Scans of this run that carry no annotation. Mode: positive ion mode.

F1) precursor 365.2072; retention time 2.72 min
(102.0933,31)
(113.0636,28)
(121.0338,31)
(175.0883,38)
(177.1206,31)
(181.0783,31)
(233.0927,30)
(239.0931,30)
(301.1211,29)
(303.1322,32)
(321.1225,30)
(346.1812,36)
(347.0980,29)
(365.2101,100)

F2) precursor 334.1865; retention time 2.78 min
(113.0602,12)
(149.0589,5)
(161.0640,5)
(166.0891,5)
(184.0956,5)
(197.0438,5)
(203.1113,5)
(223.0507,8)
(229.0569,5)
(249.0826,5)
(258.1271,5)
(263.1482,6)
(265.1136,5)
(334.1869,100)

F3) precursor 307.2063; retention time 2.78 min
(85.0689,22)
(97.0634,21)
(102.0913,63)
(115.0733,21)
(123.1155,63)
(151.0250,20)
(193.1337,35)
(194.1417,20)
(202.1054,30)
(230.1378,74)
(265.0682,19)
(289.1564,20)
(291.1470,20)
(307.2071,100)

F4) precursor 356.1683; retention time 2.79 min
(155.1075,31)
(157.1030,39)
(178.1022,28)
(183.0044,27)
(232.0717,29)
(235.1355,36)
(249.1455,35)
(256.1631,34)
(257.0723,30)
(289.1477,28)
(311.1131,33)
(312.2170,28)
(338.2279,30)
(356.1651,100)

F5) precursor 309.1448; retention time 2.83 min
(99.0434,6)
(115.0735,8)
(123.0428,7)
(133.1023,6)
(139.0513,7)
(225.0871,6)
(235.1006,6)
(258.0955,6)
(277.1080,6)
(291.1262,9)
(293.1494,6)
(293.2067,7)
(307.1494,14)
(309.1428,100)

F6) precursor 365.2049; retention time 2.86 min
(95.0842,30)
(98.9779,42)
(135.1076,43)
(167.0705,77)
(183.0692,38)
(198.0824,33)
(200.0577,31)
(218.1301,57)
(236.1364,100)
(241.1109,33)
(243.0940,41)
(295.1136,40)
(309.1528,33)
(349.1632,40)

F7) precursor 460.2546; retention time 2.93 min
(85.0341,20)
(102.0762,13)
(102.0916,77)
(128.1075,17)
(147.0913,13)
(159.0863,15)
(184.1649,16)
(241.0833,17)
(248.0021,14)
(267.1530,16)
(372.1516,16)
(395.1356,14)
(425.1100,15)
(460.2536,100)

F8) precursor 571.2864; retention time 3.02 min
(167.0696,11)
(169.0488,8)
(181.0497,7)
(285.1318,27)
(286.1364,8)
(287.1063,13)
(305.1160,9)
(306.1232,9)
(307.1107,13)
(307.1566,14)
(309.1442,100)
(310.1471,11)
(339.1776,7)
(405.1967,7)

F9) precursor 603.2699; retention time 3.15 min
(110.0723,45)
(165.0898,60)
(181.0480,65)
(183.0972,47)
(247.0986,46)
(255.0846,67)
(295.1821,47)
(307.1508,76)
(320.1334,43)
(321.1740,55)
(440.1447,78)
(441.1571,100)
(490.8023,60)
(601.2746,48)

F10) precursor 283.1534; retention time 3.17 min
(123.0803,28)
(139.1045,30)
(143.1118,30)
(165.0951,32)
(171.0537,32)
(198.0967,27)
(207.1360,28)
(223.1266,30)
(225.1199,38)
(238.2163,27)
(265.1474,33)
(265.1724,32)
(267.1576,35)
(283.1504,100)

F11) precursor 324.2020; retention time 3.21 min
(103.0752,19)
(106.0564,22)
(113.0594,100)
(139.0480,23)
(144.0758,24)
(167.1068,27)
(187.0789,20)
(281.1122,25)
(289.1708,48)
(295.0977,22)
(307.1566,51)
(307.1804,32)
(322.1678,24)
(322.6659,49)

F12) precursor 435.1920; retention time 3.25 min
(107.0491,23)
(133.0640,11)
(139.0507,19)
(167.0723,10)
(181.0468,13)
(191.1036,8)
(218.1675,7)
(255.1190,6)
(280.1361,6)
(289.0793,6)
(297.1528,6)
(417.1547,7)
(417.1997,10)
(435.1909,100)

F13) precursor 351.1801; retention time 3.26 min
(107.0843,23)
(125.1012,22)
(160.0422,31)
(177.0091,20)
(177.0462,23)
(190.0514,21)
(205.1201,21)
(217.1010,29)
(239.1452,22)
(330.1536,21)
(333.2126,42)
(349.1633,25)
(349.2025,39)
(351.1798,100)

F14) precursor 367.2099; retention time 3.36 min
(109.0614,6)
(183.1096,5)
(193.1210,5)
(207.0997,6)
(249.1039,4)
(251.1252,36)
(265.1326,5)
(309.1651,18)
(310.1744,5)
(349.1600,5)
(349.1949,8)
(365.1561,5)
(365.1955,10)
(367.2095,100)

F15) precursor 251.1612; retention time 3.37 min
(118.0555,13)
(137.0615,13)
(139.0786,13)
(147.0889,16)
(149.1126,14)
(175.0697,17)
(193.1205,16)
(199.0648,21)
(207.0528,13)
(217.1099,13)
(230.1164,15)
(233.1868,13)
(240.0578,15)
(251.1607,100)

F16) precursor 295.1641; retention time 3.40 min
(105.0702,41)
(123.1289,49)
(141.0867,39)
(155.1027,39)
(175.1227,35)
(184.0515,38)
(209.1148,84)
(211.1622,40)
(236.1276,55)
(249.1192,38)
(273.0322,55)
(277.0815,38)
(277.1506,100)
(278.1854,37)

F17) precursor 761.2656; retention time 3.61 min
(107.0481,18)
(175.0481,17)
(181.0513,100)
(189.1234,33)
(235.0943,21)
(283.1694,86)
(299.1223,19)
(330.1074,26)
(343.1017,72)
(344.1090,18)
(349.2036,16)
(396.9891,17)
(401.1632,60)
(423.2322,21)

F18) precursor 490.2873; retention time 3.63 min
(89.0611,45)
(103.0749,100)
(131.0747,16)
(133.0856,85)
(147.0996,55)
(166.0915,16)
(177.1119,53)
(189.0996,14)
(199.1250,15)
(210.1172,17)
(217.1388,16)
(221.1369,20)
(254.1429,14)
(297.1875,20)

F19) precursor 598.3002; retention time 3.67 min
(156.0739,8)
(167.0454,8)
(184.0738,100)
(203.0632,12)
(208.0770,9)
(249.1237,9)
(261.0921,8)
(277.1840,9)
(375.1687,11)
(456.7160,8)
(523.2733,9)
(595.3491,15)
(595.8055,9)
(598.3018,65)

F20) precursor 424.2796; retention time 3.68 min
(93.0706,13)
(131.0712,12)
(156.0735,19)
(167.0676,14)
(169.2118,16)
(207.0699,14)
(249.1111,18)
(277.1111,13)
(315.2084,13)
(378.2684,15)
(379.2709,14)
(405.2247,12)
(409.2142,15)
(424.2790,100)

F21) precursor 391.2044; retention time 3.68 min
(109.1009,52)
(223.1223,55)
(228.1283,84)
(229.1316,78)
(231.1385,58)
(245.1369,100)
(246.1371,62)
(247.1220,61)
(341.1388,87)
(371.1712,54)
(373.1782,78)
(374.1883,65)
(389.2111,58)
(389.2472,90)

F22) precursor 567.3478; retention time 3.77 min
(103.0749,44)
(131.0698,25)
(133.0851,100)
(147.1015,80)
(177.1097,37)
(221.1382,26)
(235.0825,18)
(281.0428,21)
(313.1040,23)
(333.1194,18)
(351.1759,39)
(367.1463,18)
(565.2993,64)
(565.3658,25)

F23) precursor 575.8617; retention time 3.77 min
(89.0596,75)
(92.9580,37)
(103.0755,100)
(104.0802,38)
(133.0856,83)
(149.0951,33)
(167.0527,34)
(177.1106,57)
(191.1259,52)
(221.1399,32)
(325.7099,35)
(389.1756,37)
(560.3697,38)
(573.3531,43)

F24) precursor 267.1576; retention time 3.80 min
(121.1042,64)
(135.0766,79)
(147.1127,55)
(151.0713,55)
(154.0648,79)
(165.0690,51)
(167.1068,60)
(176.0641,59)
(185.1170,53)
(204.1425,51)
(217.0947,68)
(221.1362,60)
(249.0854,60)
(249.1489,100)

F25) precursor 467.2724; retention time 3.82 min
(101.0623,11)
(107.0884,12)
(121.0442,11)
(153.0933,11)
(228.1238,12)
(245.1364,13)
(309.1670,13)
(447.2479,14)
(449.2554,12)
(449.8982,11)
(450.2496,14)
(465.2423,34)
(465.2726,25)
(467.2718,100)

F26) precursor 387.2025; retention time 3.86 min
(125.0942,35)
(162.1092,24)
(167.0695,36)
(185.0898,28)
(188.0848,24)
(191.0658,30)
(227.1256,43)
(250.1047,24)
(327.1310,33)
(355.1270,32)
(357.1347,52)
(367.1895,40)
(369.1328,28)
(387.2008,100)

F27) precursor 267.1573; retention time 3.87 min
(109.0403,19)
(151.1079,29)
(163.1098,23)
(165.0843,20)
(167.1054,24)
(205.0911,26)
(206.1248,25)
(207.1353,19)
(230.1549,23)
(243.0997,27)
(246.1115,22)
(249.1319,22)
(249.1890,23)
(267.1555,100)

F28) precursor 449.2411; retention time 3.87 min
(89.0598,48)
(103.0753,60)
(111.0772,37)
(133.0858,100)
(134.0846,40)
(147.0990,47)
(177.1116,63)
(181.0829,43)
(221.1427,37)
(227.1290,36)
(251.1646,37)
(261.1316,44)
(431.2272,49)
(447.2358,35)

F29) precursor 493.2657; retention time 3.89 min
(185.0983,50)
(227.1275,51)
(243.1585,59)
(245.1396,79)
(249.1445,50)
(263.1297,42)
(265.1346,46)
(267.1561,56)
(287.1489,77)
(437.2691,43)
(471.9190,66)
(475.2567,100)
(479.9215,43)
(491.2688,98)

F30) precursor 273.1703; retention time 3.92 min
(109.1009,19)
(125.1003,22)
(126.1011,30)
(153.0900,19)
(171.1032,19)
(173.0965,19)
(189.1100,34)
(195.0893,18)
(217.1489,33)
(219.1570,19)
(263.1558,25)
(264.1550,21)
(271.1040,19)
(273.1691,100)

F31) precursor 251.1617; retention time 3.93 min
(107.0883,12)
(130.0448,9)
(148.1048,12)
(161.0943,9)
(177.0884,9)
(190.1555,10)
(191.1096,11)
(202.1134,11)
(206.1908,10)
(215.1217,10)
(215.1860,9)
(225.1136,14)
(233.1455,12)
(251.1602,100)

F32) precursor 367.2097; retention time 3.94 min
(116.0709,25)
(123.0425,21)
(183.0340,23)
(194.7665,23)
(204.1001,24)
(250.0988,23)
(275.1815,22)
(287.1353,19)
(348.2743,20)
(351.2655,20)
(365.1974,42)
(365.2276,38)
(365.2382,25)
(367.2096,100)

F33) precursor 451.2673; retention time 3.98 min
(137.0590,10)
(155.1085,11)
(209.0758,11)
(251.1183,12)
(261.1045,12)
(311.0922,10)
(311.2221,12)
(335.1785,16)
(393.2230,12)
(431.2892,14)
(433.2512,13)
(435.2534,13)
(449.2524,12)
(451.2654,100)

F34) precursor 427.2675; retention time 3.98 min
(106.0768,15)
(113.0655,14)
(156.0739,14)
(193.1220,20)
(227.1294,15)
(235.0972,15)
(237.1567,19)
(245.1944,15)
(247.0815,15)
(325.6889,27)
(329.2097,19)
(425.2304,19)
(425.2752,31)
(427.2656,100)

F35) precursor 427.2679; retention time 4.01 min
(99.0413,28)
(105.0742,19)
(153.1273,29)
(155.1125,22)
(161.0969,40)
(163.0745,23)
(192.1104,26)
(213.1112,20)
(277.0977,21)
(295.1889,20)
(297.1664,27)
(367.2843,20)
(377.1429,23)
(427.2641,100)

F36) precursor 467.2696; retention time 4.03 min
(121.0691,15)
(139.0523,25)
(161.1045,13)
(201.1339,13)
(212.1339,17)
(251.1236,26)
(265.1363,25)
(267.1325,15)
(351.1752,15)
(447.2387,18)
(449.2619,16)
(450.2677,14)
(465.2462,23)
(467.2735,100)

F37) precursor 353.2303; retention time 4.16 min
(125.1166,10)
(149.1196,10)
(165.1280,10)
(171.1132,12)
(175.1130,10)
(179.0629,10)
(179.1162,10)
(192.0965,10)
(261.1079,11)
(291.1888,11)
(320.1453,10)
(335.1546,11)
(351.2117,42)
(353.2280,100)

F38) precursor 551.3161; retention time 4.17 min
(155.1421,17)
(201.1251,23)
(221.0594,18)
(246.1478,18)
(295.1578,17)
(309.1653,18)
(335.1828,25)
(378.1992,18)
(435.2303,19)
(436.2397,21)
(532.2120,24)
(541.2873,18)
(549.3047,44)
(551.3190,100)

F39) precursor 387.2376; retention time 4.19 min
(125.0980,50)
(133.1014,37)
(165.0925,28)
(189.1121,25)
(189.1329,27)
(203.0719,25)
(204.1432,26)
(208.1030,28)
(227.1234,26)
(339.1246,29)
(369.2721,27)
(370.2486,32)
(381.2307,36)
(387.2325,100)

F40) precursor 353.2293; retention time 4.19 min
(125.0946,36)
(165.0900,27)
(167.0996,24)
(173.0572,24)
(175.1383,27)
(177.1258,23)
(205.0433,25)
(254.1563,21)
(278.0902,25)
(281.1472,22)
(342.1329,22)
(351.1389,22)
(351.2263,35)
(353.2300,100)

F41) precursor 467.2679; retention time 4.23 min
(101.0592,28)
(124.1208,28)
(125.0967,30)
(175.0354,26)
(185.0957,26)
(188.1153,29)
(208.1287,31)
(247.1379,27)
(284.1400,30)
(307.1462,31)
(434.3009,27)
(465.2453,31)
(465.2746,37)
(467.2707,100)

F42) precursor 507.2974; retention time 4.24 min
(97.1067,52)
(165.0872,64)
(213.0880,52)
(234.1151,56)
(239.1236,56)
(263.1307,54)
(293.2224,64)
(301.1517,68)
(375.2310,54)
(474.2886,57)
(492.2725,54)
(505.2614,86)
(505.2909,57)
(507.2956,100)

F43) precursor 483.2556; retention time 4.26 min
(123.0434,45)
(138.0681,32)
(241.0912,33)
(265.1431,41)
(267.1557,68)
(275.1487,38)
(308.1523,42)
(379.1646,37)
(392.2114,35)
(404.2606,33)
(463.2808,41)
(481.2382,39)
(481.2838,69)
(483.2568,100)

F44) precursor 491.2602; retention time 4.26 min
(191.1096,51)
(209.1146,26)
(227.1278,100)
(245.1323,36)
(262.1487,26)
(265.1420,25)
(267.1581,31)
(301.1710,23)
(332.6914,25)
(335.1766,34)
(377.7234,23)
(453.2465,26)
(489.3014,25)
(491.2632,84)

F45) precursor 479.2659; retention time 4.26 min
(123.0390,64)
(148.1244,48)
(167.0737,77)
(190.1173,65)
(235.1095,48)
(239.1257,51)
(245.1353,84)
(246.1403,51)
(261.1087,100)
(262.1167,86)
(267.1552,54)
(289.1571,72)
(291.1076,48)
(477.2753,89)

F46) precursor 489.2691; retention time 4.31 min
(155.1104,32)
(227.1146,40)
(227.1344,34)
(228.1182,32)
(231.1147,29)
(245.1400,100)
(335.1838,42)
(395.2707,29)
(451.2748,40)
(471.2638,91)
(486.2081,28)
(486.3047,32)
(487.1562,30)
(489.2728,55)

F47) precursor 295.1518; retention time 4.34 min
(94.0735,24)
(125.0235,29)
(139.1187,23)
(169.0723,23)
(170.0759,23)
(181.1213,26)
(194.1173,23)
(218.1502,23)
(219.1691,26)
(234.1064,28)
(235.1297,40)
(251.1620,24)
(293.1675,27)
(295.1512,100)

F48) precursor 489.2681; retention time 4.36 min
(163.1153,21)
(165.0949,25)
(171.0963,28)
(181.1212,23)
(191.1101,23)
(227.1274,82)
(245.1382,100)
(283.1555,33)
(301.1635,59)
(453.2435,21)
(471.2589,75)
(472.2621,27)
(487.2645,27)
(487.2732,22)

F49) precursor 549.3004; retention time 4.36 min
(167.1406,21)
(251.1078,21)
(253.1252,33)
(349.1932,26)
(386.0632,21)
(441.9122,23)
(493.3037,23)
(524.8414,21)
(531.2894,24)
(533.3433,21)
(546.3293,25)
(547.2977,41)
(547.3411,21)
(549.3029,100)

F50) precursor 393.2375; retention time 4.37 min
(121.0385,44)
(121.1027,34)
(139.0486,50)
(147.1179,24)
(163.0849,28)
(175.1356,25)
(183.0974,29)
(192.1326,26)
(292.1858,39)
(357.1801,27)
(359.2493,30)
(373.2049,26)
(385.7153,29)
(393.2318,100)

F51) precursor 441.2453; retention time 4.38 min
(84.0946,30)
(127.0735,54)
(149.0590,28)
(163.1459,29)
(165.0566,29)
(176.1036,100)
(214.1330,30)
(225.1079,39)
(253.0747,32)
(265.1860,28)
(323.1710,31)
(389.1412,31)
(439.2563,53)
(441.2417,91)

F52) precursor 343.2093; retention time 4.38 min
(83.0514,14)
(111.0776,14)
(152.0597,14)
(163.0762,18)
(171.1187,13)
(209.1211,13)
(230.1103,15)
(234.1213,13)
(238.2161,14)
(293.2216,13)
(309.0690,14)
(327.2166,16)
(341.1904,22)
(343.2076,100)

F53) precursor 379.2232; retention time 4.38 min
(99.0374,64)
(121.0385,72)
(159.0863,79)
(163.1103,66)
(213.1201,66)
(221.1545,68)
(228.1178,85)
(235.0882,92)
(249.2338,68)
(264.1064,66)
(361.1315,68)
(361.2243,77)
(362.2147,100)
(377.1587,96)

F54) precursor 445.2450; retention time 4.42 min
(111.0819,31)
(155.1053,29)
(223.1356,35)
(227.1281,62)
(239.1255,87)
(245.1396,100)
(257.1449,31)
(265.1550,36)
(271.1501,29)
(409.2166,33)
(409.2523,36)
(427.2330,96)
(428.2410,56)
(443.2694,38)

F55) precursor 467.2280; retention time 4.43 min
(159.1116,23)
(165.0912,34)
(183.1046,23)
(207.0845,22)
(220.1016,24)
(251.1239,22)
(277.1777,31)
(297.1441,38)
(305.0804,24)
(325.1635,35)
(368.6945,22)
(425.1698,31)
(465.2489,36)
(467.2241,100)

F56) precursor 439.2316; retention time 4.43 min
(111.0777,13)
(201.1015,12)
(217.1218,11)
(225.0424,12)
(241.0958,11)
(251.0987,15)
(265.1352,16)
(318.1631,11)
(403.2527,11)
(421.2614,11)
(437.1116,12)
(437.2209,18)
(437.2534,26)
(439.2321,100)

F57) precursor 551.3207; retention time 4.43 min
(151.0424,22)
(184.0768,25)
(195.0672,22)
(233.1292,22)
(295.1483,21)
(359.1490,23)
(377.2402,22)
(386.7449,22)
(530.3542,23)
(535.3420,28)
(549.2621,58)
(549.3052,100)
(549.3694,45)
(551.3195,79)

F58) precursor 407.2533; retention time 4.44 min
(111.0463,10)
(139.0510,29)
(179.0688,10)
(180.0429,10)
(229.1432,11)
(240.1424,10)
(263.1046,10)
(277.2130,13)
(370.2211,14)
(387.2406,22)
(388.2426,17)
(405.1944,10)
(405.2397,14)
(407.2545,100)

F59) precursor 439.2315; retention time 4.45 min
(99.0476,23)
(127.0760,20)
(147.1085,19)
(161.1391,17)
(207.1392,16)
(223.0931,23)
(242.1641,16)
(243.1661,18)
(253.1491,16)
(307.0842,16)
(312.1512,16)
(401.2282,19)
(437.6952,18)
(439.2290,100)

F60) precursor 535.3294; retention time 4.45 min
(97.0677,19)
(203.0608,18)
(213.0507,23)
(223.1423,19)
(226.0835,19)
(274.1626,19)
(379.2084,20)
(393.2267,26)
(405.2432,21)
(421.2470,23)
(423.2343,20)
(518.3209,22)
(533.3041,53)
(535.3249,100)

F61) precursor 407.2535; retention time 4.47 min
(97.0697,10)
(121.0381,7)
(137.0432,5)
(139.0499,19)
(143.0716,7)
(177.1263,5)
(189.1093,17)
(227.1690,6)
(260.1254,5)
(371.2120,9)
(387.2420,6)
(388.2468,12)
(405.2229,6)
(407.2559,100)

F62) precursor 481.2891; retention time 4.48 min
(99.0457,14)
(135.0804,10)
(139.0479,15)
(139.0907,11)
(183.1022,11)
(195.0732,13)
(199.1525,12)
(274.0475,10)
(375.1862,9)
(433.2407,9)
(463.2763,14)
(479.2288,27)
(479.2710,22)
(481.2939,100)

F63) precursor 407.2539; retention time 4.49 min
(101.0601,2)
(111.0449,5)
(121.0415,2)
(137.0942,2)
(139.0502,13)
(140.0505,2)
(191.1084,2)
(205.1991,2)
(271.1664,2)
(273.1310,2)
(389.2385,4)
(390.2421,2)
(405.2240,3)
(407.2551,100)

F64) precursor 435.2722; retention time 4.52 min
(97.0646,6)
(139.0512,7)
(159.0411,5)
(214.0834,7)
(227.1349,6)
(247.1317,7)
(264.2423,5)
(292.1454,5)
(341.2382,6)
(401.2672,5)
(419.2544,7)
(433.2175,13)
(433.2620,11)
(435.2720,100)

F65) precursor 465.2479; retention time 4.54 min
(108.0424,13)
(135.1190,16)
(143.1114,12)
(189.0449,12)
(221.1334,14)
(240.1283,12)
(245.1364,22)
(249.1061,23)
(282.1458,11)
(305.1562,11)
(365.1536,11)
(463.2357,14)
(463.2739,11)
(465.2455,100)

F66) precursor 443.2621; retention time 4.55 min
(95.0880,22)
(127.0778,20)
(181.0939,21)
(183.1067,19)
(195.0973,22)
(215.1684,23)
(217.1440,100)
(218.1436,22)
(227.1289,44)
(231.1310,22)
(350.1722,22)
(386.2076,20)
(440.2655,24)
(441.2254,23)

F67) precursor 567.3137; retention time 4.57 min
(209.0833,28)
(214.1210,39)
(227.1289,44)
(233.1145,31)
(251.1237,63)
(293.1335,48)
(384.2571,41)
(411.2006,28)
(453.2321,28)
(466.2584,28)
(480.2745,34)
(564.3228,49)
(565.3678,100)
(567.3105,55)

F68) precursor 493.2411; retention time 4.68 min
(135.1191,5)
(246.1463,5)
(249.0449,5)
(249.1077,37)
(250.1142,11)
(267.1226,6)
(305.1325,21)
(306.1371,9)
(475.2690,7)
(475.2993,5)
(475.7249,5)
(491.2603,6)
(491.2719,6)
(493.2413,100)

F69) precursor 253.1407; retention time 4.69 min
(109.0675,16)
(121.0975,14)
(137.0939,16)
(165.0871,22)
(167.1173,22)
(173.1093,16)
(179.0976,16)
(182.1406,20)
(186.1129,23)
(187.0759,28)
(195.1669,18)
(217.1579,21)
(244.1103,19)
(253.1445,100)

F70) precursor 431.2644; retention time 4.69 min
(95.0492,46)
(163.0770,42)
(205.0829,37)
(227.1286,82)
(232.1021,37)
(240.0914,42)
(243.1255,37)
(243.1605,48)
(245.1358,91)
(247.0908,43)
(357.1758,41)
(395.2775,100)
(413.2502,91)
(413.2760,60)

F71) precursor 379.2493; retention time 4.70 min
(135.0775,27)
(163.1102,27)
(169.1057,28)
(171.1160,27)
(189.0698,39)
(193.1193,35)
(195.1031,28)
(225.0391,31)
(287.2052,100)
(307.1871,49)
(341.2220,29)
(361.2453,73)
(377.1917,44)
(377.2657,34)

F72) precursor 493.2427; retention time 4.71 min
(99.0515,30)
(121.0373,40)
(206.0881,30)
(233.0620,29)
(235.1767,28)
(249.1096,67)
(267.1117,31)
(278.1231,28)
(289.2215,28)
(302.1167,29)
(337.6863,40)
(491.2640,37)
(491.3055,35)
(493.2433,100)

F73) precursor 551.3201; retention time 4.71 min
(143.1045,33)
(177.1601,36)
(179.0977,34)
(212.1065,32)
(279.1170,34)
(291.1891,42)
(317.1678,32)
(335.1857,52)
(349.1960,34)
(533.3378,42)
(535.3165,34)
(549.3224,48)
(549.3713,48)
(551.3160,100)

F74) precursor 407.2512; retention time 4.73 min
(97.1007,26)
(117.0579,22)
(127.1105,31)
(150.0916,22)
(155.1075,27)
(172.0524,27)
(230.1524,24)
(252.1470,22)
(387.1713,22)
(405.1519,22)
(405.1768,22)
(405.2037,22)
(405.2311,26)
(407.2538,100)

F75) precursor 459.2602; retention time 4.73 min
(169.0771,32)
(189.1113,42)
(197.0858,43)
(229.1173,34)
(243.1157,34)
(245.1450,48)
(253.1457,100)
(255.1602,41)
(259.1584,36)
(271.0677,34)
(425.2501,45)
(439.3495,32)
(441.2513,50)
(459.2622,41)

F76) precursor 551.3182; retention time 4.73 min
(191.1082,25)
(219.1716,26)
(245.1302,24)
(251.1202,47)
(293.1736,30)
(313.1811,37)
(335.1788,48)
(370.1523,29)
(393.2258,30)
(394.7235,25)
(540.8105,24)
(549.3043,76)
(549.3724,34)
(551.3154,100)

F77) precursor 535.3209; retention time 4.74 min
(104.1108,14)
(248.1313,13)
(259.1360,12)
(277.1110,13)
(282.1284,13)
(291.1533,14)
(295.2059,15)
(338.1072,13)
(398.2090,13)
(416.7196,14)
(419.2458,30)
(532.9753,13)
(533.3113,24)
(535.3202,100)

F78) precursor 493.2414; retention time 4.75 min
(93.0702,15)
(113.0633,15)
(201.0869,13)
(209.1237,15)
(228.1084,15)
(263.1812,14)
(285.1612,14)
(290.1363,15)
(473.2808,15)
(473.3532,20)
(477.3246,15)
(487.2742,15)
(491.2947,23)
(493.2401,100)

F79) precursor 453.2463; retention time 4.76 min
(115.0754,14)
(167.0695,15)
(191.1068,17)
(263.0778,14)
(275.1550,15)
(321.2188,15)
(397.2436,14)
(417.2235,18)
(429.7390,14)
(437.2604,20)
(450.2745,14)
(451.2600,28)
(451.2992,21)
(453.2423,100)

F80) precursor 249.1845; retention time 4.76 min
(97.0654,20)
(145.0884,26)
(161.0993,21)
(163.1634,29)
(203.1736,38)
(214.1618,24)
(228.1204,26)
(229.0960,28)
(231.1725,32)
(231.2351,21)
(232.1817,31)
(236.0996,26)
(240.1191,19)
(249.1813,100)

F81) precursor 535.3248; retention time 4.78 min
(135.1119,13)
(143.1041,14)
(189.1143,13)
(233.1222,13)
(249.1501,17)
(309.1968,18)
(321.2040,14)
(401.2046,14)
(498.3255,13)
(515.3112,17)
(518.2932,17)
(518.3213,23)
(533.3048,45)
(535.3233,100)

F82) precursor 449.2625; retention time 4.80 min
(121.0406,53)
(133.0645,29)
(153.0582,32)
(178.1022,27)
(181.0886,30)
(187.1332,29)
(189.1152,29)
(245.1413,29)
(287.0916,36)
(369.0993,31)
(431.2472,29)
(433.2585,45)
(447.4427,33)
(449.2689,100)

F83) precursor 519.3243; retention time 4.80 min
(95.0958,22)
(137.0963,22)
(151.1131,22)
(173.1314,22)
(197.0886,23)
(221.1276,23)
(237.1567,22)
(255.1672,22)
(430.2596,27)
(501.2923,24)
(502.2951,27)
(516.2833,22)
(517.3142,41)
(519.3270,100)

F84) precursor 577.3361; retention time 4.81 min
(227.1257,30)
(245.1365,38)
(249.1448,31)
(323.1850,25)
(334.2112,34)
(351.1757,26)
(392.1914,24)
(461.2496,27)
(463.2742,44)
(508.2491,24)
(541.3293,29)
(561.3781,29)
(575.3231,52)
(577.3336,100)

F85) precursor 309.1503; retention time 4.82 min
(91.0558,54)
(107.0797,56)
(161.1351,54)
(165.1310,63)
(214.0545,58)
(217.0719,73)
(218.1236,56)
(221.1043,61)
(251.2060,54)
(255.1097,61)
(267.0951,63)
(273.1924,73)
(307.1832,97)
(309.1480,100)

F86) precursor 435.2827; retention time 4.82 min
(95.0630,7)
(121.0386,12)
(139.0506,34)
(143.0522,8)
(167.0688,7)
(175.0988,7)
(181.1238,11)
(189.1330,6)
(220.1341,6)
(251.1650,8)
(309.1611,7)
(433.2199,13)
(433.2596,14)
(435.2856,100)

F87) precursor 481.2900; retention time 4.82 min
(87.0383,22)
(99.0446,36)
(121.0357,36)
(126.0229,26)
(205.2002,26)
(253.1446,31)
(269.1315,38)
(293.2131,28)
(325.1577,24)
(381.6548,26)
(463.2783,67)
(463.3210,25)
(479.3156,31)
(481.2930,100)

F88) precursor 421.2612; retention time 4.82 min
(93.0709,26)
(139.0488,33)
(143.1070,19)
(149.1054,20)
(173.1385,22)
(245.1543,21)
(249.1554,20)
(264.0969,19)
(273.1527,24)
(287.1224,19)
(404.2371,27)
(419.2415,25)
(419.3221,22)
(421.2557,100)

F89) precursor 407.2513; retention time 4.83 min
(137.0569,13)
(201.1501,13)
(209.1127,13)
(218.8654,12)
(244.1263,13)
(257.0392,15)
(276.1608,13)
(353.2656,12)
(362.1771,14)
(374.2023,21)
(389.2453,19)
(405.2298,17)
(405.2596,28)
(407.2508,100)

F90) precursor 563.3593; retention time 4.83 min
(123.0428,28)
(135.0962,21)
(159.0488,22)
(177.0861,30)
(246.1062,21)
(273.1541,23)
(319.1963,28)
(335.1810,27)
(413.2314,22)
(421.2543,26)
(447.3121,30)
(519.2812,26)
(561.3412,76)
(563.3556,100)

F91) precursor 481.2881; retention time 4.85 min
(100.9892,23)
(119.0878,28)
(122.0441,26)
(165.0849,26)
(171.0641,24)
(265.1458,23)
(267.1608,29)
(334.1608,24)
(456.2144,25)
(463.2787,31)
(464.2744,29)
(479.2634,36)
(479.3077,52)
(481.2896,100)

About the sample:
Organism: Homo sapiens
Acquired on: maXis
Study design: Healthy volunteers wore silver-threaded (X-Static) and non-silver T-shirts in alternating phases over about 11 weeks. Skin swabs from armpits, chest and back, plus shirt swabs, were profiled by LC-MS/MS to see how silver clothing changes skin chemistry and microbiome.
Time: Week 8
Method: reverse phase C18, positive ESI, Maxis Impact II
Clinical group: healthy
Material: skin swab, upper back
Study: Lululemon clothes study
Tags: clothes, beauty
Repository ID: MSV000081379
